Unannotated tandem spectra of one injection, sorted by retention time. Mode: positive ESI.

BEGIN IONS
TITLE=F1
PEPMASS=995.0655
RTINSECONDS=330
197.028 10
230.032 11
367.102 6
412.948 8
556.939 6
610.761 9
617.997 5
642.930 5
648.930 6
659.046 5
750.175 8
769.747 5
772.537 8
787.819 5
796.015 7
797.045 5
810.965 6
827.961 6
831.022 6
868.622 6
880.424 6
891.276 7
901.416 6
922.016 100
923.016 39
934.976 6
943.927 7
956.682 6
END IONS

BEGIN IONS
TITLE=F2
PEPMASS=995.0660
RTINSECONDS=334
313.009 14
338.109 10
339.046 9
346.990 9
526.720 21
649.002 10
662.844 17
672.911 10
676.694 11
707.274 11
726.751 12
736.899 11
738.030 11
744.095 15
752.672 16
763.754 14
766.720 15
774.922 16
788.178 11
830.038 11
873.361 12
916.935 9
922.017 100
922.561 9
923.003 18
923.057 29
932.310 9
956.735 10
END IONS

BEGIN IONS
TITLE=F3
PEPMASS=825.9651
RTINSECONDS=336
203.060 10
276.993 16
277.079 22
320.965 15
341.194 9
347.066 11
411.054 10
422.022 12
463.028 12
465.875 17
481.431 17
497.956 9
513.873 9
530.071 19
551.924 15
564.341 10
574.666 12
595.990 14
598.684 11
635.765 16
674.095 10
685.294 11
693.953 11
695.044 12
728.003 13
746.930 13
818.537 11
825.964 100
END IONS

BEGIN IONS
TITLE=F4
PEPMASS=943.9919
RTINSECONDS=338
336.786 8
386.444 11
525.750 7
565.409 13
572.334 10
586.586 8
622.223 8
645.902 7
648.692 7
651.047 8
674.049 7
693.222 9
704.921 12
704.971 8
716.324 7
740.040 10
746.764 10
805.124 7
821.170 7
826.697 9
842.079 8
844.247 12
856.526 7
861.025 7
865.429 7
926.990 11
935.549 8
943.985 100
END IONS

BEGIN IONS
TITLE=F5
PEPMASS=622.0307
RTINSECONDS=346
269.939 8
326.923 10
327.015 8
328.935 9
355.014 10
366.252 6
382.965 10
386.945 12
396.923 8
442.811 7
463.056 6
465.798 7
468.849 7
477.995 14
495.011 6
512.740 6
522.769 11
533.054 8
534.572 7
540.016 11
541.131 7
543.776 6
555.242 12
581.144 8
606.064 9
619.304 6
619.376 7
622.027 100
END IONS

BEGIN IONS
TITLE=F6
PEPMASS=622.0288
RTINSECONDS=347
204.834 6
247.087 7
295.117 5
314.920 8
343.947 7
344.948 6
354.967 5
359.193 8
368.723 7
394.961 7
413.971 10
435.131 7
444.863 6
464.405 13
474.965 5
479.827 3
491.972 7
504.791 6
514.981 8
523.472 6
540.007 24
541.015 6
543.974 8
557.993 4
602.011 4
619.406 8
622.030 100
END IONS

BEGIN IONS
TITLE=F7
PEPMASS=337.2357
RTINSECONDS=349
203.065 11
248.081 8
249.049 5
256.965 15
262.166 16
270.994 10
292.056 6
335.408 4
337.233 100
END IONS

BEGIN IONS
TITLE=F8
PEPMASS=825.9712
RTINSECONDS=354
304.971 13
353.193 13
417.186 21
422.261 13
452.852 11
462.289 18
476.940 13
520.889 11
540.781 14
542.813 11
554.818 14
578.889 13
588.638 14
599.033 11
599.091 11
673.859 12
690.218 20
690.889 14
708.835 10
720.031 12
720.464 10
741.113 14
747.054 15
768.485 17
771.005 11
787.343 14
808.274 13
825.968 100
END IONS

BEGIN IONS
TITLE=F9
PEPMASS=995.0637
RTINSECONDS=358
227.169 11
279.072 11
294.913 14
303.126 15
402.448 14
405.831 11
470.247 9
505.010 13
591.528 11
612.959 19
615.726 10
628.872 17
631.790 13
652.914 10
694.034 14
729.357 11
790.974 10
800.911 10
822.555 10
826.970 10
859.025 11
922.008 100
922.095 18
923.011 39
924.010 12
936.029 11
937.207 12
978.868 10
END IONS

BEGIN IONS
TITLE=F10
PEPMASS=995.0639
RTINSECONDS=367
273.906 10
332.812 10
385.826 19
407.908 11
408.083 13
432.918 15
453.157 12
528.998 9
554.236 12
572.846 18
594.900 11
626.896 14
661.050 10
693.965 13
716.850 13
763.063 9
778.062 10
794.994 11
809.456 13
830.507 11
838.983 10
850.932 9
855.042 15
855.957 11
879.958 11
922.011 100
923.024 27
975.379 13
END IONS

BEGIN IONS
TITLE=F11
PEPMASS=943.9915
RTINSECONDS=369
242.960 9
250.808 11
274.822 6
341.166 8
380.377 9
417.007 7
457.232 8
493.109 10
509.706 13
523.147 10
540.620 8
570.974 8
576.975 8
584.881 8
592.707 8
628.943 8
662.997 9
726.575 6
734.639 7
740.042 13
755.490 7
771.042 7
802.877 6
851.430 8
910.878 12
912.023 8
942.094 6
943.989 100
END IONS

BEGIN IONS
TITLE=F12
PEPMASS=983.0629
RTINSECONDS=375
382.016 3
452.975 4
487.236 4
556.205 3
560.964 3
575.004 4
599.987 5
640.895 3
656.818 4
670.745 4
698.080 3
715.723 4
736.665 4
738.448 5
759.414 4
760.944 4
775.536 3
786.749 3
789.964 3
807.929 3
820.783 3
841.016 4
875.028 3
876.020 3
884.949 3
922.012 100
923.002 22
924.003 12
END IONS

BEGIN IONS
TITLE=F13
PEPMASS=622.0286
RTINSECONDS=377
203.022 8
226.927 5
373.919 7
378.717 6
386.695 6
389.073 5
401.998 6
415.960 15
422.779 6
428.906 11
431.162 8
433.971 5
447.255 10
452.112 9
462.921 7
477.989 9
478.995 6
494.010 14
496.998 9
502.977 5
523.465 8
524.881 6
532.994 6
536.230 5
540.006 7
558.032 18
571.181 5
622.027 100
END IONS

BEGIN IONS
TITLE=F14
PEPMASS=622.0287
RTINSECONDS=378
224.987 12
310.939 10
321.219 10
325.085 13
337.124 10
350.951 12
357.141 9
373.970 8
398.045 11
403.038 14
414.118 12
443.929 7
451.968 10
494.145 5
505.965 6
540.000 27
541.017 14
545.969 12
582.993 8
602.318 11
622.028 100
END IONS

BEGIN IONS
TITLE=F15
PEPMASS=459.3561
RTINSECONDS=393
195.990 6
216.128 12
226.933 8
277.084 7
282.967 9
285.915 10
289.036 8
299.858 12
304.992 10
319.051 5
336.979 7
373.044 8
397.225 9
400.877 5
402.078 6
459.353 100
END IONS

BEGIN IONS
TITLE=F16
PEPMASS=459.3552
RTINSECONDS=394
281.021 10
327.083 13
330.914 9
331.215 7
366.715 6
374.034 11
459.354 100
END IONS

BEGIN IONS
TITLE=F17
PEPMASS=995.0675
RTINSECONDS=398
214.154 8
257.120 13
403.002 10
465.156 8
525.859 14
557.287 23
591.530 12
659.077 11
669.407 11
672.833 13
678.079 12
679.048 24
720.692 12
744.007 16
765.465 9
787.431 8
809.925 11
820.920 9
822.986 9
863.944 8
882.993 11
891.031 10
922.009 100
923.015 24
928.524 10
951.509 13
953.210 12
973.516 10
END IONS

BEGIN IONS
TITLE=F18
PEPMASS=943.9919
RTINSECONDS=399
296.019 9
309.027 14
354.987 9
413.275 10
448.907 9
471.028 9
485.788 9
520.764 13
543.036 11
561.216 11
574.319 9
576.514 12
582.670 9
603.538 9
614.850 10
634.886 10
636.342 18
691.002 8
710.904 10
749.050 13
793.801 12
821.947 16
838.093 10
862.990 12
884.960 8
924.448 10
941.447 12
943.988 100
END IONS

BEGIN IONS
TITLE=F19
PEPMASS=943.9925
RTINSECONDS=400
279.156 5
308.300 6
367.267 6
402.148 6
516.268 8
527.894 7
549.994 7
562.902 7
572.795 7
649.789 7
658.314 6
658.422 6
658.923 7
666.226 8
675.071 5
693.840 5
714.986 8
717.776 7
727.788 5
765.876 9
782.390 5
807.127 12
820.888 6
840.800 6
859.981 6
889.127 5
925.170 6
943.995 100
END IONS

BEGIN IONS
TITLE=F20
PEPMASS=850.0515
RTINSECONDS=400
288.127 6
299.260 12
352.989 4
413.262 4
435.699 5
443.943 4
463.842 6
503.339 4
523.046 5
523.470 5
525.013 4
544.984 6
589.511 4
597.505 11
652.863 4
655.125 4
672.588 5
678.991 4
687.243 3
695.992 4
720.894 5
759.439 3
772.955 4
808.003 100
809.000 21
809.994 6
810.109 5
811.019 4
END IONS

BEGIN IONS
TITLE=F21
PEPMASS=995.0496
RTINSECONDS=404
240.096 12
256.162 13
290.938 17
299.178 16
353.422 13
368.948 13
436.655 11
457.173 12
529.754 14
543.306 14
565.089 11
588.004 14
603.537 10
632.017 10
678.848 11
700.761 12
701.383 16
782.984 10
788.403 14
803.043 21
808.975 12
839.892 13
844.981 13
872.142 10
918.870 10
922.011 100
922.113 12
923.021 12
END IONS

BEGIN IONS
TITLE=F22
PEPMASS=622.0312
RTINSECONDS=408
214.882 7
252.931 9
276.883 9
289.037 13
290.921 9
298.017 9
332.998 12
352.853 6
377.038 9
394.966 11
410.968 7
439.087 7
446.994 9
455.988 9
462.086 4
468.947 10
477.992 8
526.061 6
539.980 8
540.996 9
551.984 10
557.969 9
567.016 9
570.079 5
580.516 5
619.368 12
620.388 6
622.029 100
END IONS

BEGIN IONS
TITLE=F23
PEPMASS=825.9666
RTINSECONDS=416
208.985 14
214.835 17
401.811 9
420.789 11
425.863 15
436.858 9
478.880 11
484.990 11
535.870 13
551.955 10
551.993 9
564.043 13
565.680 15
568.368 12
595.442 11
606.190 10
617.624 11
621.898 10
624.778 10
660.938 14
685.007 9
723.088 13
728.994 10
733.945 16
767.307 11
767.412 11
822.019 19
825.973 100
END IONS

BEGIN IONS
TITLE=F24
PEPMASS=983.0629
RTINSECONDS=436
185.161 8
287.935 9
310.813 6
340.262 8
397.133 6
411.270 6
436.970 6
442.788 6
462.689 6
473.193 7
488.991 6
517.247 7
550.168 6
561.504 5
602.994 5
625.833 8
647.911 6
667.321 7
670.935 7
741.323 6
801.890 6
838.761 8
922.010 100
922.174 6
923.001 22
923.090 8
924.005 12
943.999 7
END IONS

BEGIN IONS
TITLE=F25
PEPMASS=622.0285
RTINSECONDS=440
236.864 11
254.797 9
260.962 7
283.045 10
288.855 8
302.789 9
313.205 8
351.966 9
372.918 6
376.180 7
389.905 5
391.133 7
393.961 7
406.975 6
417.968 8
442.246 4
444.685 5
454.394 4
480.009 14
521.457 11
523.473 7
524.474 11
528.887 5
530.062 6
540.005 12
622.024 100
END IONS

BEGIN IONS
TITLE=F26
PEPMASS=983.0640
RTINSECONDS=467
206.873 17
240.088 11
244.094 12
341.181 12
357.074 12
444.920 9
492.651 10
528.558 14
535.500 11
562.320 10
566.824 10
568.736 10
597.161 14
615.591 11
634.634 14
650.998 11
682.046 11
766.556 10
769.429 10
790.452 15
794.983 10
821.648 14
845.444 10
883.438 10
922.010 100
922.096 11
922.638 15
923.044 17
END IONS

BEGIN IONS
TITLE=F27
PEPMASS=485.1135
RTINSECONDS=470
208.053 17
209.022 10
211.993 15
216.894 11
224.068 23
225.046 15
226.045 15
227.037 26
227.100 15
228.051 12
229.035 17
249.024 17
251.085 15
253.207 16
267.022 10
283.054 20
300.061 15
301.059 30
302.076 14
303.055 12
305.011 8
306.762 17
355.206 12
369.083 14
380.216 12
391.045 13
401.074 8
485.116 100
END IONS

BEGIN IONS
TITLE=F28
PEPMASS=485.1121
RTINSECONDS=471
193.000 10
207.033 10
208.030 7
209.032 8
211.092 8
225.063 16
226.056 9
227.048 40
228.042 11
228.970 9
228.992 9
265.019 7
266.995 6
282.049 18
283.049 11
286.134 9
287.003 11
289.878 9
299.059 20
300.060 9
301.060 23
302.058 14
303.061 9
304.015 7
319.966 7
359.066 9
361.030 8
485.112 100
END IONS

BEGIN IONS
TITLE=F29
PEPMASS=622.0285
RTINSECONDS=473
290.929 13
309.960 12
322.192 13
334.812 12
381.804 9
387.748 13
395.966 9
412.311 10
413.964 12
520.275 9
523.465 5
524.487 10
531.706 19
537.213 25
539.997 22
540.029 19
543.323 9
601.794 8
619.367 9
620.353 9
622.029 100
END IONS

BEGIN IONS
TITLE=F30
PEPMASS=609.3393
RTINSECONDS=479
296.806 12
319.956 9
334.988 10
339.228 8
404.055 7
404.995 11
417.145 8
420.968 15
436.907 12
440.877 8
451.780 6
471.862 7
480.923 8
481.163 6
484.489 10
505.911 9
506.010 5
524.285 5
551.276 7
553.655 5
607.321 6
609.335 100
END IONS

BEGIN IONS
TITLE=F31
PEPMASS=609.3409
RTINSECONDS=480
169.966 4
176.028 10
234.913 8
295.199 9
335.173 8
418.918 7
425.294 10
445.816 10
460.144 6
479.020 6
497.293 9
519.308 5
565.941 6
569.144 4
572.029 9
609.337 100
END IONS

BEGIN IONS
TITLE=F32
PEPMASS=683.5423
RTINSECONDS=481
188.030 8
210.977 10
236.130 7
258.167 5
284.268 6
300.133 8
300.294 6
312.047 6
313.168 7
331.219 12
337.105 4
353.266 100
354.268 27
355.267 8
427.258 6
436.941 7
439.166 7
439.194 7
452.966 5
518.416 4
518.864 6
533.129 4
563.493 7
563.537 6
564.506 6
622.032 5
622.426 5
681.287 5
END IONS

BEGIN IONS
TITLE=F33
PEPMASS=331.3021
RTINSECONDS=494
164.857 43
177.162 40
184.161 47
189.121 38
215.048 100
215.851 74
218.867 71
222.047 42
225.004 48
226.119 31
229.066 55
237.887 67
240.270 71
241.856 40
242.137 68
249.259 79
267.160 50
269.144 61
269.243 64
283.134 61
287.130 73
287.867 43
288.273 38
294.356 51
297.171 31
313.213 75
313.293 32
329.209 43
END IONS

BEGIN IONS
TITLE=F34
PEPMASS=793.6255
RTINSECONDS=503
180.103 16
199.974 17
204.062 16
206.160 23
221.176 20
222.022 20
248.165 18
250.177 100
251.185 43
266.173 24
362.295 12
379.701 13
405.349 17
406.297 26
408.241 12
484.901 11
520.682 11
558.967 9
569.992 12
581.218 13
597.475 11
601.495 10
605.553 14
606.538 11
606.569 10
607.557 11
749.384 12
751.389 12
END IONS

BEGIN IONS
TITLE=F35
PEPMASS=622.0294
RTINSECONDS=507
173.076 17
217.046 5
298.258 11
325.848 14
373.210 6
418.007 7
477.988 12
540.018 20
563.388 10
589.515 14
619.139 6
620.386 10
620.428 11
622.031 100
END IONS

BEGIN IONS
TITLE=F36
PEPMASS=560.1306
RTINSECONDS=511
202.077 10
223.062 15
224.063 12
225.055 25
226.035 7
227.043 7
231.011 6
231.095 6
240.096 5
252.183 10
270.974 5
283.049 6
286.017 17
287.005 9
293.225 8
299.060 12
300.058 6
302.061 10
303.035 10
355.077 6
356.080 5
357.063 23
358.081 9
359.065 21
374.097 6
526.460 6
557.495 9
560.128 100
END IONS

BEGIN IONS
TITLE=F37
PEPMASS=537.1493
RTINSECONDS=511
207.035 22
220.065 10
223.064 62
225.043 66
226.041 17
242.065 9
267.003 50
269.977 12
271.974 9
281.048 36
282.052 23
285.010 100
286.013 29
287.005 11
299.061 69
300.063 16
301.062 34
303.021 40
304.029 10
311.295 9
341.011 9
355.070 81
356.089 11
357.062 27
373.082 13
374.089 9
381.256 11
506.880 10
END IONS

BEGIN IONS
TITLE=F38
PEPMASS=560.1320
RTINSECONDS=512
209.020 6
223.062 13
224.062 5
225.051 18
227.040 13
228.050 11
252.203 8
266.997 7
268.971 12
283.050 10
284.064 6
285.015 6
287.010 7
288.009 16
300.069 10
301.058 17
301.711 6
302.063 13
304.018 7
304.059 6
357.071 18
358.069 14
359.058 15
360.063 9
369.935 5
419.225 6
489.053 6
560.133 100
END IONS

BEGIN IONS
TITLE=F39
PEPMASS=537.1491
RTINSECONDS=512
207.033 26
223.063 58
224.062 14
224.099 9
225.043 34
226.043 16
226.071 8
256.263 11
266.999 40
267.997 21
268.997 16
281.052 24
285.008 100
286.006 12
299.062 66
300.065 35
301.060 18
303.033 11
344.969 9
355.073 99
356.075 74
357.070 24
359.026 11
371.100 10
372.092 8
373.076 21
374.088 9
416.029 8
END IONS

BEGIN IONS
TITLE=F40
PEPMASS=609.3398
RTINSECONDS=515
294.722 8
295.685 9
323.999 8
353.084 6
381.028 8
393.013 10
417.192 9
422.854 11
430.968 7
455.150 10
468.234 6
550.142 6
603.668 7
607.346 7
609.343 100
END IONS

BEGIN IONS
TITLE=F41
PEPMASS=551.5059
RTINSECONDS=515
223.060 30
225.042 100
225.080 13
235.106 14
247.052 11
256.819 10
260.976 13
268.000 11
268.975 20
281.050 21
283.034 20
285.011 78
297.092 13
299.058 67
300.061 25
302.043 19
303.018 15
321.845 15
341.029 12
341.301 12
344.227 9
347.222 9
355.071 67
356.055 10
360.032 15
378.290 12
404.749 10
427.223 11
END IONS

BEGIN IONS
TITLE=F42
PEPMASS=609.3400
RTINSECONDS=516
175.121 7
206.091 9
231.986 7
283.261 10
289.097 12
338.710 10
350.859 7
355.160 10
368.716 6
373.044 7
418.987 5
437.208 12
457.187 9
481.275 12
483.042 8
488.007 7
541.876 13
578.102 10
607.325 14
609.339 100
END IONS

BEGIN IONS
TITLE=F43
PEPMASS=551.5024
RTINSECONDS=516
172.917 13
207.027 21
223.066 31
225.041 41
226.042 11
229.008 12
250.125 16
265.024 17
266.997 22
267.129 14
281.051 14
285.007 16
299.058 57
303.011 15
313.323 10
325.732 14
341.205 12
344.983 11
355.069 100
365.013 10
371.095 12
373.076 11
397.963 14
433.955 14
518.391 11
530.896 9
533.355 11
549.486 9
END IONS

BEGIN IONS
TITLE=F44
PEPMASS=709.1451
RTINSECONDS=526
245.051 17
268.996 15
281.049 36
302.069 17
343.222 19
355.062 16
357.091 24
371.102 18
373.092 13
421.226 21
433.237 23
448.082 11
497.265 21
556.926 12
590.534 14
591.498 20
611.489 22
611.540 16
612.519 19
613.499 11
663.816 14
668.474 11
688.077 19
693.849 15
705.435 14
707.176 15
707.466 21
709.148 100
END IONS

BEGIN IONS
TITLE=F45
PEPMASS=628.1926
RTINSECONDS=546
223.065 29
224.065 8
225.045 23
226.044 5
226.077 5
227.030 6
267.005 8
268.000 5
268.977 10
281.051 12
285.012 38
286.010 12
287.001 6
299.063 60
300.060 14
301.064 19
303.018 4
341.018 15
355.070 100
356.071 19
357.068 24
358.057 5
359.029 38
360.031 17
361.033 4
371.099 9
373.076 7
374.090 6
END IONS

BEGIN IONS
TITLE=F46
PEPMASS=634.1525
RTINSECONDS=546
223.065 19
226.051 8
228.035 7
228.137 6
280.984 7
283.149 6
285.012 6
286.006 6
287.007 15
298.089 8
299.061 11
300.063 13
301.059 21
302.060 11
342.042 10
355.064 16
356.071 29
357.060 23
357.109 7
358.067 29
359.066 25
361.017 11
361.108 7
362.023 10
363.018 9
432.084 10
433.085 7
634.153 100
END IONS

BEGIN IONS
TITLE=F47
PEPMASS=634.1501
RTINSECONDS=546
223.063 13
224.061 7
225.062 10
226.051 6
227.038 7
266.999 6
283.045 4
285.007 12
286.015 5
287.006 15
288.007 4
289.006 4
299.061 8
300.061 9
301.061 8
302.057 5
303.063 3
342.023 4
343.017 10
355.070 9
356.075 7
357.067 23
358.070 15
359.026 3
359.067 7
361.023 4
362.024 6
634.149 100
END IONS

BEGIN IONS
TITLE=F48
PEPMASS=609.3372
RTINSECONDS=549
189.020 12
209.009 9
221.090 11
223.062 27
223.091 11
225.054 20
268.978 10
269.970 14
271.116 14
283.268 19
285.008 26
287.004 15
294.856 11
299.063 30
303.023 12
305.018 13
310.317 9
311.298 9
324.987 13
329.161 11
355.074 67
360.998 14
373.092 10
463.380 12
476.332 10
533.242 12
541.363 13
609.341 100
END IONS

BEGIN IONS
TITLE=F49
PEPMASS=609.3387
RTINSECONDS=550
225.041 16
267.009 8
268.978 11
270.973 8
282.279 7
283.270 10
284.274 8
285.009 12
286.011 7
299.063 7
337.109 12
355.066 23
359.024 10
360.032 8
371.106 21
373.087 10
377.223 9
400.979 8
415.034 8
463.836 7
489.060 8
502.180 8
551.295 8
606.584 16
607.322 17
607.371 7
607.450 8
609.337 100
END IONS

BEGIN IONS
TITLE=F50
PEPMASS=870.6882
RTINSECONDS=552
184.070 100
299.257 7
313.262 4
349.023 6
421.050 7
435.758 4
442.263 5
483.187 6
494.969 4
502.320 7
575.073 4
575.511 6
576.498 12
577.503 10
578.536 7
591.486 4
596.253 5
603.521 8
611.286 5
685.991 3
728.392 8
728.506 6
745.424 4
785.154 4
796.673 4
809.383 3
839.094 3
870.691 14
END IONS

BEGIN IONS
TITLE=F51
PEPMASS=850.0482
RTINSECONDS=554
285.074 7
314.113 4
382.134 4
393.296 6
414.713 4
422.914 5
467.291 7
504.091 4
519.130 5
549.481 4
551.496 11
553.134 4
560.258 6
569.216 5
575.510 8
577.507 10
579.534 7
645.734 4
653.887 4
688.868 5
720.471 4
729.491 5
737.954 5
751.394 6
808.004 100
809.008 15
816.505 6
846.443 4
END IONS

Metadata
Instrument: maXis
Sample: method: C18 reversed phase, ESI, maXis Q-TOF; run type: blank
Study: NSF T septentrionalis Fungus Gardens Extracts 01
